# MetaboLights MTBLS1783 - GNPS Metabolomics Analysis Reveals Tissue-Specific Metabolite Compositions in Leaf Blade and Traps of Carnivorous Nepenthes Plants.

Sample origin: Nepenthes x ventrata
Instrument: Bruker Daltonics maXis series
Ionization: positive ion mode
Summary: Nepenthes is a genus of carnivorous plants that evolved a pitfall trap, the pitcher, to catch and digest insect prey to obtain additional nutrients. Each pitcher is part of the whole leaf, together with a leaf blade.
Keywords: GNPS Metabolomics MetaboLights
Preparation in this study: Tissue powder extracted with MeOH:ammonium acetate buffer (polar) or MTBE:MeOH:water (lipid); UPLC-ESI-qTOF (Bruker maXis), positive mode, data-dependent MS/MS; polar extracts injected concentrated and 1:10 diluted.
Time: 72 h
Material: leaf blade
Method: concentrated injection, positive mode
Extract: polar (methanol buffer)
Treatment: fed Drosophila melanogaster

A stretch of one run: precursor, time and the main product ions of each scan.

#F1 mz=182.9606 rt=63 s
55.9446 18, 68.9818 11, 97.9684 38, 101.9496 14, 105.0028 20, 108.9609 55, 109.9598 15, 113.9630 17, 126.9734 36, 127.9405 12, 127.9725 12, 134.9995 13, 138.9742 13, 144.9827 20, 153.0071 15, 154.0241 19, 162.9926 100, 163.9935 15

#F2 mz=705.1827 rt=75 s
87.9027 6, 122.9237 12, 172.9716 6, 180.9875 7, 206.8831 6, 230.9183 6, 336.9104 6, 349.8985 6, 384.9779 6, 403.0684 8, 419.0273 10, 455.0499 6, 471.0318 7, 472.8080 6, 543.1309 22, 543.1985 6, 545.1364 6, 705.1876 100

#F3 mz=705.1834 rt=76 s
122.9254 6, 212.9507 4, 241.0105 6, 248.9632 6, 305.0709 5, 318.8885 4, 320.8653 5, 403.0653 11, 416.9129 5, 419.0306 6, 419.0669 4, 543.1339 18, 544.1315 7, 545.1295 5, 555.0141 10, 623.0167 5, 660.9506 7, 705.1884 100

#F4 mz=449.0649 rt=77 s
106.9531 10, 134.9879 9, 166.9591 12, 176.0237 11, 177.8438 13, 203.0551 21, 212.9557 28, 213.0255 12, 214.9599 11, 234.9440 10, 244.9643 10, 286.9998 9, 365.1051 100, 366.1046 13, 381.0819 82, 382.0839 14, 383.0769 13, 403.0656 32

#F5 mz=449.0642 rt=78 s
114.9045 8, 150.9794 8, 152.9768 6, 162.9733 7, 168.8599 6, 172.0392 10, 176.9338 7, 185.0394 7, 196.9843 9, 203.0543 19, 212.9541 26, 231.0336 7, 287.0031 13, 365.1042 80, 381.0825 100, 382.0784 16, 383.0803 16, 432.0771 9

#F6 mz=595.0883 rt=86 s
120.9693 5, 147.0136 8, 148.9653 8, 162.9995 10, 167.0051 6, 181.0035 7, 184.9673 6, 241.0136 5, 252.9719 100, 253.0210 10, 254.9664 8, 272.9749 6, 315.0160 6, 345.1044 6, 365.1020 20, 366.1092 8, 516.1610 5, 595.0898 6

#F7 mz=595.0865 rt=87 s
104.9939 11, 106.9484 8, 148.9592 5, 181.0072 16, 188.9527 5, 203.0581 6, 203.9820 6, 208.8831 5, 240.0908 5, 252.9729 100, 253.9796 11, 254.9687 7, 360.8611 5, 361.0866 5, 365.1052 20, 414.9377 6, 434.0379 7, 456.9934 5

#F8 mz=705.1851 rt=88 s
227.7809 7, 229.0417 6, 245.0459 6, 257.0479 6, 283.0278 8, 301.0680 5, 302.0261 7, 305.0674 6, 341.0843 5, 347.0772 5, 363.0727 6, 364.7101 5, 365.1526 6, 382.0868 6, 425.1145 6, 543.1331 29, 544.1461 5, 705.1917 100

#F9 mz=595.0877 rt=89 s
148.9617 11, 162.9997 6, 181.0119 13, 199.0166 6, 203.0560 7, 241.0131 18, 241.0447 6, 244.8343 7, 248.9969 7, 252.9718 100, 253.9733 12, 254.9660 8, 345.0240 6, 362.0393 7, 365.1079 12, 433.0259 8, 434.0435 6, 435.1481 7

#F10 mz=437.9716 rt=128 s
90.9491 34, 101.9758 23, 130.9812 23, 131.9489 35, 132.9567 21, 142.9530 28, 143.9494 40, 143.9661 18, 145.9689 19, 149.9595 41, 155.9517 48, 156.9562 20, 173.9609 36, 187.9372 36, 201.9575 100, 219.9653 54, 329.9681 19, 393.9840 35

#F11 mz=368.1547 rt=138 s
86.0961 100, 132.1018 83, 132.1356 10, 133.1086 8, 144.0553 9, 146.0143 11, 147.0049 10, 154.9571 8, 155.9692 8, 159.0278 9, 175.0289 7, 185.0580 7, 187.0773 8, 206.9578 9, 206.9803 8, 219.0384 13, 279.0376 10, 280.0250 8

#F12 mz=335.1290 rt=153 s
55.0185 4, 55.9349 5, 97.0276 6, 125.0213 7, 149.9728 4, 156.0990 5, 160.0643 5, 163.0390 9, 191.9740 6, 192.9569 4, 206.9729 13, 220.9691 7, 244.0369 5, 253.0507 6, 335.1317 100

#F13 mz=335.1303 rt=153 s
97.0306 9, 107.0477 13, 147.0415 8, 159.0881 6, 198.9681 8, 205.0641 13, 232.9672 13, 245.0506 6, 247.9771 7, 257.9801 9, 265.9843 5, 335.1295 100

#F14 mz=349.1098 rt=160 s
79.0559 7, 85.0292 12, 122.9539 11, 123.0418 10, 139.0393 19, 163.9059 12, 180.0275 5, 185.0462 9, 187.0562 9, 202.0798 6, 217.0428 8, 219.1347 9, 301.0172 11, 349.1086 100

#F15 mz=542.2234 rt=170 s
120.0809 75, 121.0821 9, 131.0490 9, 147.0444 10, 166.0863 100, 167.0907 11, 188.0886 5, 256.0622 11, 319.0822 6, 371.4333 10, 499.9937 9

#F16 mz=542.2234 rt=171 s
120.0809 100, 121.0815 11, 147.0476 9, 165.0549 5, 166.0866 69, 166.1075 12, 167.0917 8, 192.0714 7, 215.0446 5, 243.0022 8, 249.9545 10, 290.0294 5, 303.0665 7

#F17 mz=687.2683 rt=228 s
145.0528 9, 146.0610 15, 188.0704 100, 189.0718 8, 189.0966 5, 205.0963 62, 205.1206 6, 206.0934 16, 353.4322 10, 354.0962 7, 502.5574 7, 687.2587 7

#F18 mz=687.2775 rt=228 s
133.0845 6, 146.0601 3, 188.0715 100, 188.1156 3, 189.0758 9, 189.0942 4, 205.0983 50, 206.0990 16, 207.1029 6, 269.8908 5, 275.9866 4, 303.1214 8, 407.0644 3

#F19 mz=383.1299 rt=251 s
60.0455 17, 117.0649 8, 126.1542 14, 145.9801 14, 179.0334 8, 192.0664 16, 223.0069 8, 242.0565 10, 277.1341 10, 282.1479 7, 300.0815 9, 383.1333 100

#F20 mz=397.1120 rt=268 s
85.0266 5, 101.0695 4, 115.0542 4, 131.0463 6, 154.9516 3, 189.0546 100, 190.0569 15, 191.0625 6, 217.0488 60, 217.0775 3, 225.2623 4, 235.0583 21, 236.0608 6

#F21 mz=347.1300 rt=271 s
57.0332 10, 73.0275 7, 85.0279 18, 86.0967 8, 107.0488 8, 109.0272 6, 119.0349 8, 128.0400 5, 145.0519 9, 153.0198 5, 185.0429 16, 185.0791 7, 196.0557 7, 205.1082 7, 272.0277 10, 347.1316 100

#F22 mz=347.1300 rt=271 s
69.0327 5, 73.0715 3, 82.0374 7, 85.0275 12, 101.0190 7, 103.0523 7, 107.0533 7, 125.0713 4, 132.0417 4, 139.0360 3, 185.0494 7, 195.0640 5, 223.0676 7, 234.0295 8, 303.0820 5, 347.1283 100

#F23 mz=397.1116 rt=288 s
62.0953 4, 67.0168 3, 121.0631 4, 135.0788 5, 149.0563 4, 151.0378 14, 161.0566 4, 190.0630 10, 193.0499 11, 235.0603 100, 236.0605 11, 363.1133 4, 395.1344 6

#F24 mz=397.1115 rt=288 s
151.0384 13, 190.0630 3, 191.0681 5, 193.0503 5, 217.0458 4, 235.0604 100, 236.0645 15, 395.1332 3

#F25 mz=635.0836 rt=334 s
194.9691 10, 223.9782 12, 301.9872 37, 314.9918 21, 317.0064 19, 319.0131 10, 326.9974 16, 343.0016 10, 343.9996 78, 345.0057 100, 346.0050 15, 357.0062 10, 359.0100 15, 363.0175 16, 482.0287 25, 483.0364 32, 497.0487 20, 499.0610 12

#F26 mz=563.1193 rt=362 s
123.0443 29, 124.0465 19, 128.1507 12, 139.0325 12, 152.9666 12, 153.0157 19, 161.0565 17, 163.0419 22, 189.0531 20, 217.0522 23, 241.0476 38, 259.0589 100, 260.0619 13, 271.0598 62, 393.0974 57, 394.1032 24, 411.1063 15, 563.1198 50

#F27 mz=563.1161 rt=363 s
123.0050 7, 123.0412 7, 153.0191 15, 163.0382 12, 171.0459 8, 189.0555 8, 241.0488 15, 247.0582 12, 259.0616 100, 259.1058 8, 261.0678 10, 270.0542 7, 271.0619 21, 272.0612 9, 393.0966 50, 394.1006 15, 411.1003 12, 563.1201 15

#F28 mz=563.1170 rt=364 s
64.0460 15, 71.0150 15, 123.0426 47, 153.0198 25, 161.0698 17, 163.0407 54, 187.0411 33, 197.0571 15, 213.0527 14, 225.0534 15, 241.0537 18, 259.0595 100, 271.0593 85, 285.0811 16, 393.0936 91, 394.1084 16, 411.1048 21, 563.1171 45

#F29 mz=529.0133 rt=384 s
123.0069 12, 153.0179 100, 154.0194 18, 185.9782 14, 215.0326 26, 216.0329 12, 243.0292 31, 255.9699 11, 270.7460 12, 271.0262 58, 273.0413 15, 317.0289 45, 332.9725 15, 335.0407 33, 352.9793 12, 354.9820 11, 361.9992 12, 363.0533 17

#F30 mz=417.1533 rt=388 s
104.0553 4, 106.0424 5, 116.0645 4, 123.0424 16, 124.0505 6, 134.0360 4, 145.0654 9, 155.0595 12, 167.0703 100, 168.0711 6, 169.0779 3, 173.0605 6, 181.0502 26, 233.0816 6, 235.0976 5, 387.1425 21, 388.1446 4, 417.1564 32

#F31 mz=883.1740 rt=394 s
123.0430 7, 151.0383 11, 153.0175 100, 154.0227 14, 259.0592 10, 271.0596 56, 272.0595 9, 283.0620 15, 287.0572 14, 299.0549 10, 303.0458 7, 393.0933 10, 409.0900 30, 410.0925 13, 411.1068 9, 441.0818 13, 563.1178 10, 579.1204 7

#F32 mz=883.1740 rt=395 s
123.0441 34, 124.0467 7, 151.0384 26, 153.0171 100, 154.0217 19, 259.0588 20, 271.0616 45, 283.0607 25, 287.0550 20, 289.0664 10, 303.0485 8, 393.0955 9, 409.0920 33, 421.0925 9, 441.0802 13, 443.0954 9, 563.1179 7, 883.1658 9

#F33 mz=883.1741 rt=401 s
123.0440 15, 139.0382 7, 151.0390 9, 153.0177 100, 154.0212 8, 247.0588 7, 259.0592 14, 271.0598 49, 272.0645 6, 283.0602 12, 287.0543 16, 303.0498 12, 393.0959 9, 409.0902 23, 410.0953 6, 443.0986 7, 563.1187 13, 883.1729 7

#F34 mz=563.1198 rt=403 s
123.0056 15, 123.0445 15, 163.0410 31, 189.0553 19, 207.0618 16, 217.0485 16, 229.0562 17, 235.0988 10, 241.0529 27, 255.1402 12, 259.0594 100, 260.0653 18, 271.0600 32, 273.0647 12, 393.0999 68, 393.1472 17, 394.1064 13, 563.1180 29

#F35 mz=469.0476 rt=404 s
123.0459 14, 125.0238 15, 134.1033 10, 153.0177 100, 154.0219 14, 196.9881 11, 228.9760 13, 236.9408 13, 250.9610 8, 275.0502 13, 281.0775 13, 282.9781 9, 301.0772 9, 352.9936 10, 357.9776 9, 377.9670 9, 384.0374 10, 463.0218 9

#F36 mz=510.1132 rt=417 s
123.0435 94, 127.0384 22, 139.0383 31, 147.0448 21, 153.0184 100, 163.0402 18, 165.0514 13, 187.0370 9, 218.0409 12, 264.0497 10, 273.0580 10, 275.0518 13, 282.0551 13, 282.1083 9, 301.0709 10, 393.0574 19, 405.0611 13, 409.0865 11

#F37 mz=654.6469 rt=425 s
112.0105 14, 123.0442 52, 127.0398 46, 135.0454 32, 139.0401 32, 147.0434 20, 153.0180 100, 163.0365 19, 241.0260 16, 245.0442 16, 247.0612 28, 257.0461 16, 289.0712 43, 301.0687 15, 311.0515 14, 356.0782 14, 408.0850 17, 543.1291 17

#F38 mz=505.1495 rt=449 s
138.0538 7, 154.0559 11, 201.1270 11, 273.0754 9, 301.0836 10, 315.1020 11, 325.0815 7, 343.0977 100, 343.2023 8, 344.0973 37, 345.1069 5

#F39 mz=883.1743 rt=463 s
53.9838 4, 123.0432 7, 153.0177 100, 153.0537 4, 154.0210 24, 163.0412 5, 247.0584 19, 271.0596 22, 272.0629 7, 283.0657 7, 287.0563 4, 295.0610 6, 331.0462 5, 409.0909 10, 415.0785 4, 441.0845 14, 541.1108 4, 883.1695 5

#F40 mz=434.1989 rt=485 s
105.0325 22, 105.9951 9, 106.0365 7, 107.0535 7, 119.0506 10, 135.0416 8, 147.0449 10, 149.0594 100, 150.0629 28, 153.0176 14, 171.0604 7, 191.0560 8, 255.1206 17, 256.1272 6, 271.0624 6, 271.0911 6, 272.0689 8, 273.0753 7

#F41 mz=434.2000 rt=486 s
51.0291 5, 77.0509 5, 85.0278 15, 97.0260 10, 105.0324 24, 123.0439 6, 149.0590 100, 153.0195 5, 161.1283 5, 181.0482 5, 205.1210 5, 221.0435 5, 233.0779 11, 255.1214 9, 265.0908 5, 303.0474 5, 325.0409 6, 403.1553 6

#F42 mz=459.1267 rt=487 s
147.0592 11, 171.0466 12, 191.0334 11, 195.0312 12, 227.0694 14, 281.1511 12, 293.0847 13, 306.0872 11, 309.0771 100, 309.1320 13, 310.0768 14, 321.0763 16, 335.0894 14, 339.0822 26, 349.1085 14, 363.0877 33, 405.1010 22, 441.1102 17

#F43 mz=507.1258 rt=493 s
163.0349 6, 167.0607 9, 173.0632 9, 177.0541 6, 180.0848 5, 217.0533 6, 261.0883 7, 317.0812 25, 318.0864 15, 331.0737 7, 339.1480 4, 345.0770 100, 346.0779 23, 346.1059 6, 347.0845 11, 398.0802 7, 489.2756 5, 507.1216 9

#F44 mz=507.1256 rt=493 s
167.0699 6, 173.0574 6, 185.0459 4, 189.0530 3, 227.0781 3, 261.0463 4, 283.0559 6, 317.0803 26, 317.9781 8, 345.0758 100, 345.1190 8, 345.1570 4, 346.0768 23, 347.0791 8, 416.0606 3, 507.1303 8

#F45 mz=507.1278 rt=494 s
85.0353 7, 171.1201 3, 181.0477 5, 225.0887 5, 229.0556 4, 257.0424 3, 314.0476 5, 317.0834 22, 318.0820 4, 325.2154 5, 343.0859 5, 345.0761 100, 345.1170 8, 345.1802 4, 346.0798 22, 347.0910 5, 387.1375 4, 507.1267 16

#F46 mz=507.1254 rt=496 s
115.0532 3, 121.0617 4, 163.0729 4, 243.0628 3, 259.1253 3, 273.1283 3, 281.1002 8, 282.1098 4, 317.0804 41, 318.0856 12, 329.0656 4, 332.9539 4, 345.0755 100, 346.0800 23, 347.0844 12, 390.2015 4, 507.1299 9

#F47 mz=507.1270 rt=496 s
107.0634 3, 140.0414 5, 168.0719 3, 208.0689 4, 229.0486 4, 231.1048 5, 282.7609 4, 283.0593 4, 308.1021 4, 317.0793 51, 318.0811 5, 319.0919 4, 345.0761 100, 346.0793 25, 348.1132 3, 507.1247 8

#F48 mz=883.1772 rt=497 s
123.0428 25, 127.0378 7, 139.0402 6, 153.0176 100, 163.0360 8, 247.0607 23, 271.0600 72, 272.0621 7, 287.0538 7, 296.0602 6, 299.0574 7, 409.0927 9, 410.0959 7, 421.0974 19, 441.0807 35, 442.0854 9, 543.1362 12, 883.1662 8

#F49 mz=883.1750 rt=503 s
123.0430 21, 139.0376 7, 153.0180 100, 154.0201 13, 163.0381 7, 187.0389 5, 247.0603 27, 271.0600 61, 287.0619 6, 289.0707 7, 295.0592 7, 331.0458 10, 409.0883 7, 421.0910 10, 422.0919 5, 441.0805 22, 713.1399 7, 883.1844 13

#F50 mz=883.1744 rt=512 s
123.0428 21, 139.0383 11, 153.0182 100, 154.0195 21, 179.0336 12, 247.0591 35, 260.0630 10, 271.0581 69, 273.0840 14, 287.0552 12, 289.0704 10, 311.0503 9, 331.0440 18, 391.0790 9, 409.0921 8, 441.0901 27, 442.0792 13, 713.1515 9

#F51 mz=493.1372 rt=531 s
85.0322 14, 149.0592 8, 163.0341 5, 173.0586 5, 204.0673 6, 218.0668 12, 228.0641 10, 231.0542 7, 273.0363 12, 279.0876 10, 298.0469 10, 301.0297 8, 307.2353 6, 316.0592 50, 327.1047 7, 331.0797 100, 332.0878 7, 413.0377 9

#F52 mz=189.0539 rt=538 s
55.0539 10, 65.0376 25, 67.0183 9, 75.0199 9, 103.0541 11, 105.0702 26, 111.0411 8, 115.0534 100, 116.0578 15, 119.0535 10, 121.0278 53, 133.0646 32, 133.0936 9, 161.0602 63, 162.0625 15, 171.0517 21, 176.0503 12, 189.0567 53

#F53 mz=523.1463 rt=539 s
84.0452 12, 153.0210 16, 273.0707 8, 303.0551 7, 304.0511 7, 328.0574 30, 328.1271 10, 329.0645 11, 331.0418 11, 331.0881 7, 332.0497 20, 345.0539 7, 346.0688 8, 359.1015 8, 360.1037 7, 361.0920 100, 362.0957 18, 363.0647 12

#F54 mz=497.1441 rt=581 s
60.9950 6, 79.0547 5, 119.0154 6, 119.0503 5, 120.0528 5, 123.0440 14, 139.0379 100, 140.0424 15, 148.0470 5, 167.0668 5, 175.0354 11, 191.0349 4, 191.0766 5, 207.0704 14, 267.0940 6, 273.0779 11, 323.0475 5, 349.0774 9

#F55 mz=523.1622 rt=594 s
145.0718 9, 171.0694 9, 287.1006 10, 298.7224 10, 301.0962 9, 315.1041 22, 319.0914 9, 320.0974 15, 328.0814 9, 334.1127 15, 343.0962 30, 344.0941 15, 345.0905 9, 346.0815 16, 347.0812 15, 361.1039 100, 361.1395 10, 362.1028 20

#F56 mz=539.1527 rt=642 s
133.0984 8, 147.0464 9, 151.0773 11, 167.0705 34, 197.1216 11, 207.0301 9, 243.0646 10, 255.0618 10, 257.0927 11, 267.0498 9, 294.0812 10, 301.0704 79, 302.0705 12, 329.0711 12, 331.0754 9, 473.0962 10, 509.1309 16, 539.1579 100

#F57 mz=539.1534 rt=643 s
52.9528 13, 150.0624 9, 167.0717 12, 182.0939 26, 192.0427 11, 214.0667 9, 217.0473 12, 245.0916 14, 258.0539 10, 260.0668 12, 272.0662 10, 287.0544 15, 301.0696 67, 302.0765 11, 315.0531 25, 315.0835 12, 345.4091 14, 539.1573 100

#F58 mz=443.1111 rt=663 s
75.8798 10, 109.0705 9, 111.0584 9, 127.1110 10, 149.0602 10, 151.0745 50, 153.0170 38, 179.0327 36, 191.1049 15, 191.1377 10, 238.0609 11, 249.0571 11, 263.0707 14, 271.0632 10, 272.0632 9, 291.0656 100, 292.0691 19, 443.1123 42

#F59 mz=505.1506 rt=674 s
81.0679 9, 137.0603 7, 155.0682 7, 181.0502 10, 186.0928 9, 227.0493 6, 275.0772 6, 317.0764 12, 338.0325 7, 343.0948 100, 344.1030 22, 345.0710 9, 345.0931 6, 354.0699 8, 393.1078 7, 395.0880 8, 398.1317 9, 416.0937 6

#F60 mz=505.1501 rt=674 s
137.0834 4, 161.0619 5, 204.9615 6, 205.0505 4, 283.1107 6, 298.0918 3, 315.0973 6, 316.1142 4, 342.0946 8, 343.0977 100, 344.1002 23, 344.1414 6, 345.0747 6, 345.1037 5, 443.1331 5, 447.1101 3
